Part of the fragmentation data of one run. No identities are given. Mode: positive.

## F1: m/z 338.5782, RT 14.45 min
• 322.337 → 21
• 321.295 → 100
• 304.323 → 20
• 303.309 → 96
• 240.192 → 8
• 191.126 → 8
• 163.124 → 10
• 135.174 → 10
• 121.074 → 7
• 109.137 → 9

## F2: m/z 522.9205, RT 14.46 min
• 507.368 → 4
• 495.398 → 5
• 476.513 → 4
• 379.209 → 4
• 322.164 → 6
• 298.297 → 98
• 271.272 → 16
• 270.272 → 100
• 268.310 → 4
• 255.117 → 4

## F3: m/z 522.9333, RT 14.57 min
• 477.374 → 15
• 465.414 → 18
• 461.344 → 9
• 419.226 → 20
• 360.153 → 15
• 351.187 → 20
• 299.325 → 18
• 298.330 → 100
• 297.137 → 22
• 283.107 → 13

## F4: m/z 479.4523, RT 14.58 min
• 462.477 → 11
• 461.279 → 19
• 460.452 → 11
• 459.295 → 5
• 435.139 → 8
• 433.225 → 5
• 349.223 → 8
• 281.221 → 6
• 198.114 → 6
• 197.082 → 100

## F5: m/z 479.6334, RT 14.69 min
• 463.298 → 10
• 462.506 → 18
• 461.324 → 9
• 433.259 → 18
• 429.464 → 7
• 349.069 → 10
• 308.174 → 7
• 306.147 → 9
• 198.097 → 12
• 197.077 → 100

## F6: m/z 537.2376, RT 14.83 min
• 492.379 → 11
• 491.356 → 34
• 477.372 → 5
• 433.287 → 16
• 375.271 → 3
• 374.257 → 5
• 256.112 → 12
• 255.099 → 100
• 213.131 → 9
• 197.090 → 15

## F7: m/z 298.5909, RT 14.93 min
• 281.209 → 82
• 280.147 → 59
• 269.334 → 50
• 263.278 → 47
• 248.272 → 84
• 227.142 → 7
• 223.084 → 20
• 151.111 → 10
• 127.960 → 100

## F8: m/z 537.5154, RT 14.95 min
• 491.366 → 9
• 490.220 → 3
• 479.486 → 4
• 455.200 → 3
• 257.072 → 6
• 256.166 → 12
• 255.099 → 100
• 253.120 → 5
• 213.078 → 9
• 197.082 → 19

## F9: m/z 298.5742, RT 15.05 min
• 294.161 → 21
• 254.991 → 54
• 252.759 → 37
• 239.147 → 100
• 198.053 → 63
• 196.020 → 17
• 167.958 → 17
• 167.053 → 26
• 131.896 → 32
• 108.022 → 29

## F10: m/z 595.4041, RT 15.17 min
• 577.408 → 3
• 314.182 → 12
• 313.172 → 100
• 311.226 → 3
• 271.118 → 15
• 256.110 → 4
• 255.124 → 29
• 213.129 → 4

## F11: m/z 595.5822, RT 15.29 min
• 577.244 → 5
• 576.454 → 3
• 315.192 → 3
• 314.171 → 14
• 313.152 → 100
• 272.142 → 4
• 271.134 → 15
• 256.121 → 3
• 255.128 → 34
• 213.081 → 3

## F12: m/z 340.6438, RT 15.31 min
• 284.224 → 42
• 256.245 → 62
• 242.158 → 46
• 228.229 → 35
• 214.145 → 38
• 200.178 → 36
• 186.217 → 53
• 144.087 → 27
• 116.105 → 53
• 102.083 → 100

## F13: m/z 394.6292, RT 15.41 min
• 324.185 → 5
• 323.222 → 41
• 322.262 → 27
• 282.190 → 9
• 252.174 → 3
• 251.205 → 3
• 135.087 → 12
• 134.098 → 100

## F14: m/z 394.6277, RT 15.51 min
• 324.277 → 5
• 323.217 → 45
• 322.252 → 29
• 308.254 → 3
• 282.234 → 5
• 268.122 → 3
• 267.109 → 2
• 148.108 → 2
• 135.116 → 10
• 134.124 → 100

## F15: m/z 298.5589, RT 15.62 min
• 280.177 → 20
• 271.335 → 100
• 270.334 → 33
• 252.847 → 8
• 250.824 → 4
• 239.272 → 35
• 172.928 → 28
• 161.895 → 15

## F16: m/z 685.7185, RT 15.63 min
• 683.495 → 57
• 683.297 → 100
• 681.437 → 44
• 666.429 → 89
• 665.222 → 78
• 660.897 → 73
• 659.298 → 45
• 615.354 → 74
• 597.759 → 53
• 553.429 → 66

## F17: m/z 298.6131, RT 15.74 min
• 270.241 → 97
• 269.241 → 100
• 252.989 → 13
• 245.115 → 15
• 227.147 → 39
• 210.022 → 16
• 187.177 → 32
• 175.955 → 8

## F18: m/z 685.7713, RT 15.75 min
• 683.410 → 26
• 639.725 → 16
• 616.388 → 39
• 615.399 → 40
• 611.415 → 30
• 599.208 → 61
• 597.153 → 22
• 531.147 → 14
• 430.293 → 19
• 429.260 → 100

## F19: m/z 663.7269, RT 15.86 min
• 661.424 → 8
• 608.313 → 29
• 607.304 → 100
• 552.248 → 33
• 551.283 → 96
• 543.368 → 7
• 496.251 → 22
• 495.243 → 26
• 490.386 → 3
• 489.394 → 4

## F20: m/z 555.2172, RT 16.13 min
• 539.283 → 7
• 537.129 → 5
• 520.377 → 25
• 519.406 → 100
• 471.384 → 15
• 461.349 → 14
• 371.159 → 5
• 327.164 → 7
• 313.121 → 15
• 237.115 → 4

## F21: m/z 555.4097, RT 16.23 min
• 539.344 → 6
• 537.356 → 17
• 521.445 → 8
• 520.359 → 30
• 519.362 → 100
• 471.398 → 5
• 461.380 → 19
• 371.158 → 6
• 329.258 → 4
• 297.107 → 4

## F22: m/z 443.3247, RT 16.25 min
• 427.211 → 72
• 399.150 → 100
• 385.262 → 69
• 367.323 → 52
• 357.146 → 50
• 314.973 → 40
• 311.300 → 44
• 275.122 → 40
• 261.067 → 91
• 142.989 → 45

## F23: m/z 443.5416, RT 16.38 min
• 441.290 → 35
• 426.271 → 37
• 425.228 → 64
• 415.094 → 38
• 397.038 → 44
• 385.235 → 77
• 384.345 → 27
• 357.169 → 31
• 311.265 → 44
• 261.094 → 100

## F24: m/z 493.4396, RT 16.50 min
• 477.370 → 3
• 476.406 → 3
• 472.290 → 3
• 447.363 → 3
• 383.281 → 5
• 382.222 → 17
• 381.222 → 100
• 363.188 → 2
• 270.130 → 4
• 269.091 → 11

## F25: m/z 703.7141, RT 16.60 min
• 687.588 → 10
• 675.431 → 14
• 660.334 → 9
• 570.307 → 40
• 569.390 → 14
• 569.296 → 78
• 535.161 → 16
• 531.446 → 9
• 420.117 → 13
• 419.123 → 100

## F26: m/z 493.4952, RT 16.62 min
• 477.221 → 21
• 475.330 → 26
• 473.410 → 17
• 449.300 → 31
• 447.232 → 23
• 446.179 → 14
• 435.300 → 15
• 382.231 → 35
• 381.203 → 100
• 269.171 → 17

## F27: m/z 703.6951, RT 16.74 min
• 658.483 → 39
• 655.782 → 61
• 636.862 → 54
• 636.376 → 39
• 577.357 → 58
• 570.405 → 48
• 569.334 → 100
• 555.292 → 44
• 533.680 → 43
• 419.166 → 74

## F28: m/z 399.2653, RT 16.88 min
• 381.260 → 32
• 353.313 → 20
• 352.729 → 18
• 341.175 → 37
• 324.212 → 25
• 311.317 → 63
• 299.113 → 100
• 217.039 → 20
• 199.049 → 67
• 147.050 → 32

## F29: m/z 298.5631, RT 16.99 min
• 281.112 → 8
• 270.294 → 100
• 252.990 → 30
• 240.303 → 40

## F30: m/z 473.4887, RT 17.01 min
• 471.384 → 85
• 456.178 → 33
• 455.317 → 36
• 454.386 → 26
• 427.294 → 48
• 426.340 → 36
• 415.290 → 100
• 387.090 → 33
• 359.158 → 27
• 205.088 → 26

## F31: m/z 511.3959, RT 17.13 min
• 495.374 → 93
• 493.273 → 80
• 467.174 → 25
• 465.303 → 55
• 453.259 → 23
• 451.256 → 22
• 443.221 → 25
• 442.709 → 21
• 327.147 → 68
• 283.170 → 100

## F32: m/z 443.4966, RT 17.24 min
• 427.322 → 54
• 425.318 → 49
• 399.207 → 70
• 385.272 → 53
• 371.262 → 24
• 367.349 → 25
• 357.073 → 36
• 345.242 → 25
• 271.082 → 37
• 261.099 → 100

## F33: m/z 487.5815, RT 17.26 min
• 471.241 → 90
• 469.336 → 61
• 443.204 → 42
• 439.445 → 34
• 430.265 → 40
• 429.237 → 71
• 367.317 → 42
• 305.152 → 100
• 264.101 → 53
• 255.019 → 34

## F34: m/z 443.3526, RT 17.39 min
• 441.359 → 32
• 427.254 → 42
• 399.263 → 54
• 398.979 → 40
• 386.116 → 29
• 385.389 → 50
• 385.164 → 28
• 306.801 → 35
• 275.873 → 42
• 261.072 → 100

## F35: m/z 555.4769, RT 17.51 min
• 539.302 → 100
• 538.229 → 43
• 537.419 → 43
• 537.229 → 50
• 511.173 → 50
• 509.367 → 42
• 371.180 → 73
• 327.163 → 70
• 283.239 → 38
• 270.236 → 35

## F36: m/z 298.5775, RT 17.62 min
• 280.303 → 27
• 270.272 → 72
• 269.273 → 33
• 262.303 → 41
• 256.209 → 74
• 255.053 → 44
• 253.066 → 11
• 252.810 → 26
• 182.988 → 29
• 124.959 → 100

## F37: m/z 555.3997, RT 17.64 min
• 539.226 → 82
• 537.288 → 100
• 536.374 → 69
• 535.308 → 33
• 513.283 → 72
• 512.339 → 37
• 511.219 → 53
• 470.667 → 36
• 371.238 → 36
• 327.200 → 44

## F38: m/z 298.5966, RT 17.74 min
• 287.147 → 44
• 282.085 → 85
• 281.085 → 76
• 278.961 → 100
• 278.711 → 29
• 261.110 → 41
• 256.147 → 25
• 251.188 → 32
• 203.991 → 21
• 123.116 → 31

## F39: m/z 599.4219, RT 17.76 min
• 596.972 → 39
• 588.929 → 36
• 581.385 → 45
• 581.039 → 35
• 579.420 → 30
• 557.218 → 37
• 555.174 → 100
• 531.077 → 56
• 467.130 → 30
• 415.197 → 63

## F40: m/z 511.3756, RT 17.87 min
• 495.437 → 35
• 495.286 → 100
• 494.334 → 53
• 493.241 → 31
• 489.153 → 31
• 470.194 → 31
• 469.203 → 41
• 467.178 → 32
• 327.079 → 36
• 271.889 → 43

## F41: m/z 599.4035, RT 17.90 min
• 597.364 → 43
• 581.461 → 100
• 580.459 → 71
• 577.972 → 47
• 555.280 → 38
• 525.394 → 28
• 516.162 → 41
• 467.314 → 29
• 416.181 → 31
• 415.154 → 46

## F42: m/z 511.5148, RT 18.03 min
• 495.307 → 100
• 495.012 → 34
• 493.249 → 48
• 492.404 → 36
• 489.991 → 35
• 467.223 → 44
• 431.328 → 39
• 428.172 → 46
• 327.205 → 61
• 283.179 → 36

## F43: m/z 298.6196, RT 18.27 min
• 295.366 → 53
• 289.241 → 44
• 279.107 → 92
• 276.700 → 39
• 270.329 → 44
• 263.197 → 42
• 198.928 → 37
• 197.934 → 78
• 195.022 → 100
• 111.073 → 51

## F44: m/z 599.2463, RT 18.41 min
• 583.384 → 44
• 582.392 → 40
• 581.242 → 71
• 579.407 → 46
• 576.972 → 40
• 555.344 → 47
• 555.210 → 100
• 406.897 → 35
• 405.147 → 38
• 259.036 → 62

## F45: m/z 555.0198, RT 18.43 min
• 527.627 → 47
• 525.704 → 48
• 511.146 → 100
• 495.910 → 60
• 491.173 → 55
• 490.550 → 45
• 475.217 → 51
• 474.154 → 52
• 473.289 → 69
• 455.154 → 56

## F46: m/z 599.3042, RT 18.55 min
• 585.322 → 66
• 581.253 → 58
• 575.134 → 59
• 559.193 → 59
• 555.181 → 100
• 538.240 → 48
• 519.105 → 54
• 511.266 → 51
• 480.888 → 49
• 310.866 → 52

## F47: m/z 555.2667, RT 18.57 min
• 537.675 → 75
• 537.369 → 59
• 532.782 → 73
• 524.132 → 69
• 517.967 → 75
• 511.188 → 100
• 496.203 → 85
• 490.818 → 58
• 476.175 → 95
• 362.893 → 85

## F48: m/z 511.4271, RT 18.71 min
• 493.924 → 54
• 492.788 → 100
• 492.112 → 45
• 491.589 → 36
• 490.663 → 45
• 488.728 → 49
• 467.149 → 89
• 463.767 → 43
• 437.191 → 40
• 413.285 → 47

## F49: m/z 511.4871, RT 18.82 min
• 493.117 → 47
• 492.667 → 100
• 492.241 → 99
• 491.036 → 51
• 489.894 → 47
• 485.466 → 62
• 483.470 → 59
• 467.121 → 94
• 437.083 → 45
• 258.991 → 43

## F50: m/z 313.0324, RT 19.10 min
• 296.209 → 54
• 295.242 → 84
• 293.241 → 58
• 277.055 → 57
• 203.084 → 66
• 157.022 → 72
• 145.188 → 61
• 137.182 → 100
• 114.991 → 55
• 109.134 → 60

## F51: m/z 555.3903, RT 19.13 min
• 539.928 → 49
• 538.584 → 75
• 532.494 → 70
• 511.154 → 100
• 509.430 → 60
• 508.740 → 48
• 501.991 → 46
• 501.211 → 45
• 489.959 → 89
• 431.210 → 49

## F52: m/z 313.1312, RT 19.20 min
• 294.303 → 69
• 266.928 → 58
• 238.847 → 68
• 237.129 → 71
• 225.178 → 74
• 186.990 → 58
• 173.225 → 100
• 137.049 → 87
• 117.088 → 96
• 107.083 → 93

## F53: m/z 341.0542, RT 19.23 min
• 322.083 → 83
• 321.285 → 46
• 317.076 → 78
• 293.821 → 61
• 285.272 → 62
• 281.160 → 46
• 265.253 → 100
• 231.084 → 47
• 187.991 → 66
• 123.116 → 49

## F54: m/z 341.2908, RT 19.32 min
• 299.709 → 62
• 297.741 → 61
• 285.170 → 85
• 284.211 → 68
• 267.161 → 100
• 265.241 → 59
• 249.272 → 80
• 225.242 → 69
• 113.105 → 98
• 111.084 → 92

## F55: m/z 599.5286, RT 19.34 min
• 583.398 → 28
• 579.928 → 30
• 574.213 → 99
• 569.710 → 57
• 555.162 → 73
• 554.428 → 27
• 547.242 → 100
• 518.430 → 31
• 391.181 → 34
• 291.147 → 33

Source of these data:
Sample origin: Fungi
MS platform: amaZon X
Preparation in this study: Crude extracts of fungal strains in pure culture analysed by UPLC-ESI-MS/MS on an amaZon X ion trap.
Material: crude extract of pure fungal culture
Method: UPLC-ESI-MS/MS, amaZon X
Setting: root endosphere isolate
Project: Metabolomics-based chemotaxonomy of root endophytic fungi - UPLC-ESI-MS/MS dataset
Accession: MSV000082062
